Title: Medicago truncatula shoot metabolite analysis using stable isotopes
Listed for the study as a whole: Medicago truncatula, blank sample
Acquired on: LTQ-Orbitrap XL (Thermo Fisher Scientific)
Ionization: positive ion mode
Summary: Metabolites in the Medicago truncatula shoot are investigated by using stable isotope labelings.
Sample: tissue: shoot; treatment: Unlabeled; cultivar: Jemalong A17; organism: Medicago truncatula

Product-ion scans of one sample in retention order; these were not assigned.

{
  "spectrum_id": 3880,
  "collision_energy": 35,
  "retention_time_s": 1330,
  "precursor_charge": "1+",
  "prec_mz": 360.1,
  "masses": [105.0, 127.0, 161.2, 185.0, 189.1, 203.1, 230.3, 231.0, 248.1, 249.1, 266.1, 289.0, 307.0, 324.9],
  "heights": [19, 52, 42, 21, 100, 52, 29, 72, 63, 22, 51, 65, 66, 52]
}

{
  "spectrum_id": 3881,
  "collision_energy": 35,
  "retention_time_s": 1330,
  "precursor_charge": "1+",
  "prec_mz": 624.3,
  "masses": [271.0, 272.3, 273.1, 327.3, 331.1, 440.3, 444.3, 457.2, 458.1, 463.4, 484.3, 581.4, 589.4, 607.3],
  "heights": [8, 13, 10, 9, 9, 18, 15, 14, 11, 13, 12, 23, 14, 100]
}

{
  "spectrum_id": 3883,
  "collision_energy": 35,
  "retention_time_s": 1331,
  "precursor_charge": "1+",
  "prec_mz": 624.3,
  "masses": [191.2, 209.3, 227.1, 345.1, 353.3, 381.0, 421.3, 439.0, 456.3, 457.1, 475.0, 571.1, 589.1, 606.4],
  "heights": [28, 41, 10, 28, 7, 9, 27, 63, 15, 100, 24, 12, 16, 10]
}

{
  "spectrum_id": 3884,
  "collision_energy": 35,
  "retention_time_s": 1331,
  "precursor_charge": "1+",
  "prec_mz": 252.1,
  "masses": [85.9, 104.0, 134.0, 192.1, 234.0],
  "heights": [5, 45, 28, 4, 100]
}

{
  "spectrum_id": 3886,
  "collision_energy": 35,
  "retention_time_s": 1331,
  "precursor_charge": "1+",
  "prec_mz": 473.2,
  "masses": [189.2, 203.1, 207.2, 225.2, 249.2, 293.3, 311.3, 411.2, 413.2, 427.2, 429.4, 437.0, 454.2, 455.2],
  "heights": [3, 4, 23, 8, 10, 4, 100, 17, 7, 4, 5, 3, 5, 19]
}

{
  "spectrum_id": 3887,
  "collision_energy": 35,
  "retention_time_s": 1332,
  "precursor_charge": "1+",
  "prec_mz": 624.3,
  "masses": [192.1, 272.2, 440.1, 444.3, 449.5, 457.4, 458.1, 484.4, 571.4, 579.3, 581.2, 590.3, 607.3, 614.5],
  "heights": [8, 9, 13, 16, 10, 12, 17, 24, 8, 8, 24, 9, 100, 10]
}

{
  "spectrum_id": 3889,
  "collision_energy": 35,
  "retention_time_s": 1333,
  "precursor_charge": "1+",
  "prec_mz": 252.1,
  "masses": [86.0, 88.0, 104.1, 116.1, 134.0, 135.0, 192.1, 205.9, 234.1, 235.1],
  "heights": [3, 3, 25, 3, 72, 3, 3, 3, 100, 19]
}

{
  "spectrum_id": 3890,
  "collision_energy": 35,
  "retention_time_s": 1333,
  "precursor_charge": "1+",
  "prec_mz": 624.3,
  "masses": [191.2, 209.2, 327.1, 345.2, 363.0, 421.2, 439.1, 456.4, 457.0, 474.9, 571.0, 580.2, 589.1, 606.3],
  "heights": [23, 50, 10, 34, 9, 30, 65, 26, 100, 15, 13, 9, 18, 44]
}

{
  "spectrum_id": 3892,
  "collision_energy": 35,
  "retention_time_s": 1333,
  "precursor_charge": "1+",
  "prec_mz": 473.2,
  "masses": [203.2, 207.2, 225.1, 249.2, 293.2, 311.2, 353.3, 411.3, 413.2, 427.1, 429.3, 454.5, 455.2],
  "heights": [5, 6, 4, 8, 5, 100, 3, 17, 7, 2, 2, 2, 8]
}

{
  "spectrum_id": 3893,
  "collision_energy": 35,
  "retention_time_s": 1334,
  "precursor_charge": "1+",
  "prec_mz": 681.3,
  "masses": [259.2, 301.3, 313.2, 319.1, 337.1, 345.1, 347.2, 524.3, 621.2, 631.2, 645.1, 649.2, 663.2, 664.2],
  "heights": [8, 30, 4, 44, 47, 6, 3, 11, 3, 25, 100, 21, 85, 3]
}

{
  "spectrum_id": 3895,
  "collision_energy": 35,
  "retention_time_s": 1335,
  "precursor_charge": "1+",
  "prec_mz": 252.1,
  "masses": [88.1, 104.0, 116.0, 134.0, 135.1, 206.1, 234.1, 235.1],
  "heights": [4, 5, 5, 100, 4, 4, 97, 20]
}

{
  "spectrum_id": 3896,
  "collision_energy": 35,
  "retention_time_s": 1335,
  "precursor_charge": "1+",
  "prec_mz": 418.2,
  "masses": [221.0, 334.7, 337.2, 355.2, 372.2, 373.3, 374.4, 380.3, 382.0, 382.8, 396.2, 400.1, 400.7, 402.2],
  "heights": [22, 4, 7, 12, 4, 8, 5, 15, 19, 100, 25, 15, 25, 3]
}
